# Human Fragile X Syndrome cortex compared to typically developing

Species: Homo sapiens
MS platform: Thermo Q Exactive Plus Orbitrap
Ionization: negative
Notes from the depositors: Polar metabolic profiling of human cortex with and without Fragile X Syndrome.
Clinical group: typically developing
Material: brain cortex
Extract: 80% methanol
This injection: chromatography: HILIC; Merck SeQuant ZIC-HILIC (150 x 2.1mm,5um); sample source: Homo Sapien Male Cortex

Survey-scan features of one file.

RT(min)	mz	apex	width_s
13.22	93.008	3.2e4	9
13.22	347.216	2.0e5	16
13.24	174.101	1.4e5	25
13.24	96.976	9.7e4	12
13.24	565.295	8.0e4	16
13.25	521.328	1.9e5	14
13.25	695.440	4.6e4	13
13.27	129.091	1.8e5	58
13.27	213.084	1.5e5	30
13.27	347.070	5.3e4	18
13.27	271.082	4.5e4	18
13.27	258.082	4.3e4	22
13.27	104.034	3.7e4	81
13.27	445.194	3.5e4	19
13.27	96.984	3.0e4	25
13.29	132.085	1.9e5	17
13.29	211.060	7.0e4	30
13.29	385.173	5.9e4	17
13.29	196.057	5.6e4	33
13.29	174.961	4.3e4	81
13.29	215.082	2.9e4	33
13.30	388.892	3.0e4	22
13.31	131.089	8.6e4	12
13.31	145.061	6.8e4	38
13.31	384.193	5.6e4	25
13.31	162.957	5.3e4	38
13.31	413.162	4.3e4	20
13.31	132.029	3.7e4	35
13.31	199.133	3.5e4	89
13.31	132.079	2.9e4	19
13.34	128.034	2.2e5	10
13.34	78.958	2.0e5	10
13.34	174.954	1.6e5	106
13.34	96.976	9.1e4	15
13.34	78.966	5.7e4	257
13.36	173.957	2.4e5	134
13.36	194.033	3.7e4	30
13.39	253.077	1.0e5	34
13.39	258.157	1.0e5	23
13.39	301.051	7.9e4	35
